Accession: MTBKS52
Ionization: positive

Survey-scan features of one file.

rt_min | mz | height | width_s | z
17.77 | 744.740 | 1.9e1 | 5 | -
17.78 | 568.583 | 4.8e1 | 10 | -
17.78 | 576.549 | 4.8e1 | 6 | -
17.78 | 401.939 | 2.9e1 | 4 | -
17.78 | 688.670 | 2.6e1 | 3 | -
17.78 | 549.520 | 2.5e1 | 3 | -
17.78 | 727.677 | 1.4e1 | 3 | -
17.78 | 477.418 | 1.1e1 | 5 | -
17.78 | 636.635 | 4.9e1 | 5 | -
17.78 | 614.573 | 3.2e1 | 4 | -
17.78 | 617.582 | 2.0e1 | 4 | -
17.79 | 540.551 | 4.6e1 | 9 | -
17.79 | 680.705 | 2.9e1 | 4 | -
17.80 | 678.686 | 4.1e1 | 9 | -
17.82 | 117.965 | 4.9e1 | 2 | -
17.83 | 224.999 | 3.9e1 | 3 | -
17.83 | 139.930 | 2.6e1 | 6 | -
17.83 | 109.525 | 2.0e1 | 3 | -
17.83 | 370.843 | 4.2e1 | 3 | -
17.83 | 124.960 | 2.5e1 | 3 | -
17.83 | 108.966 | 2.1e1 | 6 | -
17.84 | 387.821 | 3.1e1 | 3 | -
17.84 | 508.717 | 2.2e1 | 5 | -
17.85 | 126.969 | 3.0e1 | 10 | -
17.86 | 114.971 | 3.9e1 | 2 | -
17.87 | 145.964 | 3.6e1 | 5 | -
17.87 | 446.720 | 2.5e1 | 3 | -
17.87 | 139.472 | 1.2e1 | 3 | -
17.88 | 458.745 | 2.0e1 | 4 | -
17.88 | 392.797 | 1.6e1 | 4 | -
17.88 | 239.897 | 5.0e1 | 6 | -
17.88 | 133.930 | 4.7e1 | 3 | -
17.88 | 293.864 | 4.5e1 | 6 | -
17.88 | 199.991 | 2.6e1 | 5 | -
17.89 | 254.922 | 4.5e1 | 3 | -
17.89 | 152.998 | 1.7e1 | 4 | -
17.90 | 199.987 | 3.6e1 | 4 | -
17.90 | 434.725 | 1.9e1 | 3 | -
17.91 | 300.905 | 4.9e1 | 5 | -
17.91 | 136.460 | 8.6e0 | 3 | -
17.92 | 127.459 | 2.1e1 | 9 | -
17.92 | 245.864 | 1.6e1 | 5 | -
17.92 | 110.963 | 1.3e1 | 3 | -
17.92 | 225.894 | 1.2e1 | 5 | -
17.92 | 105.960 | 9.0e0 | 5 | -
17.92 | 481.735 | 8.1e0 | 3 | -
17.93 | 171.996 | 4.6e1 | 9 | -
17.93 | 110.524 | 4.5e1 | 13 | -
17.93 | 153.007 | 2.2e1 | 7 | -
17.93 | 289.889 | 1.8e1 | 4 | -
17.93 | 181.001 | 1.6e1 | 5 | -
17.94 | 144.986 | 3.9e1 | 7 | -
17.94 | 156.975 | 3.4e1 | 6 | -
17.94 | 291.864 | 1.5e1 | 4 | -
17.94 | 146.983 | 2.8e1 | 4 | -
17.94 | 111.525 | 1.5e1 | 3 | -
17.95 | 304.891 | 4.7e1 | 13 | -
17.95 | 256.895 | 2.9e1 | 4 | -
17.95 | 420.806 | 2.1e1 | 4 | -
17.95 | 138.966 | 1.8e1 | 4 | -
17.95 | 364.805 | 9.7e0 | 5 | -
17.95 | 219.930 | 7.1e0 | 4 | -
17.96 | 512.830 | 2.8e1 | 4 | -
17.96 | 117.959 | 1.3e1 | 3 | -
17.96 | 125.475 | 1.3e1 | 7 | -
17.97 | 299.905 | 4.8e1 | 3 | -
17.97 | 117.935 | 1.7e1 | 3 | -
17.97 | 264.878 | 1.4e1 | 5 | -
17.97 | 109.973 | 1.1e1 | 6 | -
17.98 | 131.975 | 2.2e1 | 7 | -
17.98 | 109.024 | 1.7e1 | 10 | -
17.98 | 158.000 | 1.3e1 | 4 | -
17.98 | 112.525 | 1.0e1 | 3 | -
17.98 | 185.923 | 1.0e1 | 3 | -
17.99 | 173.011 | 8.1e0 | 3 | -
17.99 | 186.425 | 6.1e0 | 4 | -
17.99 | 260.878 | 4.3e1 | 5 | -
17.99 | 270.897 | 3.0e1 | 5 | -
17.99 | 597.659 | 2.2e1 | 3 | -
17.99 | 125.968 | 1.5e1 | 5 | -
17.99 | 125.470 | 1.1e1 | 9 | -
17.99 | 160.977 | 9.1e0 | 8 | -
18.00 | 480.727 | 3.4e1 | 4 | -
18.00 | 334.796 | 1.4e1 | 4 | -
18.00 | 306.893 | 1.3e1 | 4 | -
18.01 | 112.963 | 3.7e1 | 5 | -
18.01 | 184.994 | 2.9e1 | 6 | -
18.01 | 180.997 | 2.4e1 | 5 | -
18.02 | 183.995 | 4.4e1 | 3 | -
18.02 | 126.973 | 2.0e1 | 4 | -
18.02 | 208.427 | 1.1e1 | 4 | -
18.03 | 137.991 | 1.5e1 | 5 | -
18.04 | 509.726 | 2.7e1 | 5 | -
18.04 | 288.899 | 2.3e1 | 9 | -
18.04 | 131.978 | 2.0e1 | 4 | -
18.04 | 127.966 | 1.6e1 | 3 | -
18.05 | 202.017 | 1.3e1 | 6 | -
18.05 | 527.707 | 1.2e1 | 4 | -
18.05 | 130.008 | 8.1e0 | 5 | -
18.05 | 318.799 | 3.5e1 | 13 | -
18.05 | 112.956 | 1.7e1 | 7 | -
18.06 | 275.894 | 4.2e1 | 10 | -
18.06 | 263.872 | 3.5e1 | 5 | -
18.06 | 146.981 | 1.8e1 | 6 | -
18.07 | 115.969 | 4.4e1 | 4 | -
18.07 | 193.929 | 1.7e1 | 4 | -
18.07 | 105.960 | 1.3e1 | 3 | -
18.08 | 256.896 | 3.1e1 | 4 | -
18.09 | 305.898 | 3.2e1 | 6 | -
18.09 | 295.890 | 1.9e1 | 6 | -
18.09 | 140.962 | 1.8e1 | 4 | -
18.09 | 111.522 | 9.3e0 | 7 | -
18.10 | 414.753 | 1.7e1 | 7 | -
18.10 | 112.973 | 1.7e1 | 4 | -
18.10 | 117.940 | 1.5e1 | 6 | -
18.10 | 109.023 | 1.4e1 | 7 | -
18.10 | 361.796 | 2.0e1 | 4 | -
18.10 | 218.871 | 1.5e1 | 8 | -
18.10 | 318.953 | 9.2e0 | 5 | -
18.11 | 481.740 | 1.6e1 | 7 | -
18.12 | 165.455 | 1.3e1 | 7 | -
18.12 | 494.813 | 9.1e0 | 3 | -
18.12 | 115.104 | 7.1e0 | 5 | -
18.13 | 124.961 | 8.1e0 | 6 | -
18.14 | 193.925 | 2.3e1 | 4 | -
18.14 | 127.458 | 1.0e1 | 5 | -
18.14 | 492.745 | 6.1e0 | 4 | -
18.15 | 276.902 | 2.8e1 | 7 | -
18.15 | 304.902 | 2.7e1 | 4 | -
18.15 | 453.792 | 2.5e1 | 5 | -
18.15 | 131.975 | 1.9e1 | 7 | -
18.15 | 478.729 | 1.4e1 | 7 | -
18.15 | 277.875 | 1.3e1 | 4 | -
18.15 | 103.956 | 9.1e0 | 8 | -
18.15 | 125.476 | 9.1e0 | 4 | -
18.16 | 256.891 | 2.9e1 | 6 | -
18.16 | 285.897 | 2.1e1 | 5 | -
18.16 | 140.956 | 1.8e1 | 5 | -
18.16 | 141.007 | 1.1e1 | 4 | -
18.16 | 108.964 | 7.1e0 | 6 | -
18.17 | 193.923 | 2.7e1 | 5 | -
18.17 | 165.451 | 1.7e1 | 6 | -
18.17 | 153.001 | 1.1e1 | 3 | -
18.18 | 169.980 | 1.7e1 | 4 | -
18.19 | 201.012 | 4.2e1 | 5 | -
18.19 | 102.017 | 6.1e0 | 4 | -
18.21 | 131.978 | 1.6e1 | 5 | -
18.21 | 153.949 | 7.1e0 | 6 | -
18.21 | 117.938 | 1.5e1 | 3 | -
18.21 | 144.986 | 1.2e1 | 4 | -
18.22 | 247.871 | 1.6e1 | 3 | -
18.23 | 236.946 | 8.1e0 | 5 | -
18.24 | 259.894 | 2.4e1 | 4 | -
18.24 | 277.918 | 1.0e1 | 6 | -
18.25 | 408.787 | 4.8e1 | 5 | -
18.26 | 276.896 | 2.3e1 | 5 | -
18.27 | 303.892 | 2.0e1 | 8 | -
18.27 | 241.893 | 1.9e1 | 11 | -
18.27 | 156.969 | 1.2e1 | 6 | -
18.27 | 105.962 | 7.9e0 | 4 | -
18.29 | 114.970 | 3.3e1 | 3 | -
18.29 | 121.121 | 6.1e0 | 5 | -
18.30 | 201.015 | 3.9e1 | 5 | -
18.31 | 185.986 | 2.5e1 | 5 | -
18.31 | 146.943 | 1.0e1 | 4 | -
18.31 | 262.864 | 9.1e0 | 4 | -
18.32 | 107.956 | 6.2e0 | 8 | -
18.33 | 352.908 | 8.1e0 | 3 | -
18.34 | 143.964 | 4.7e1 | 25 | -
18.35 | 276.903 | 1.8e1 | 6 | -
18.35 | 140.967 | 1.8e1 | 5 | -
18.37 | 138.990 | 9.1e0 | 5 | -
18.38 | 185.991 | 2.6e1 | 11 | -
18.39 | 100.509 | 7.1e0 | 10 | -
18.40 | 107.950 | 9.1e0 | 4 | -
18.41 | 114.969 | 2.8e1 | 7 | -
18.41 | 193.929 | 2.0e1 | 6 | -
18.41 | 338.854 | 1.4e1 | 5 | -
18.42 | 186.964 | 3.7e1 | 12 | -
18.42 | 112.959 | 1.4e1 | 5 | -
18.43 | 247.867 | 8.1e0 | 3 | -
18.44 | 159.970 | 3.4e1 | 5 | -
18.45 | 145.931 | 2.2e1 | 3 | -
18.45 | 160.991 | 1.8e1 | 5 | -
18.45 | 236.948 | 7.1e0 | 5 | -
18.46 | 114.972 | 2.4e1 | 6 | -
18.46 | 263.870 | 2.0e1 | 6 | -
18.46 | 363.796 | 1.2e1 | 4 | -
18.46 | 202.020 | 8.1e0 | 4 | -
18.47 | 155.003 | 4.5e1 | 5 | -
18.47 | 118.947 | 4.1e1 | 6 | -
18.49 | 186.958 | 3.8e1 | 5 | -
18.49 | 110.021 | 7.1e0 | 5 | -
18.49 | 139.025 | 6.1e0 | 10 | -
18.50 | 145.937 | 2.9e1 | 4 | -
18.50 | 408.790 | 2.3e1 | 9 | -
18.51 | 102.093 | 1.3e1 | 7 | -
18.53 | 363.789 | 1.2e1 | 6 | -
18.54 | 184.985 | 1.5e1 | 5 | -
18.54 | 112.960 | 1.2e1 | 6 | -
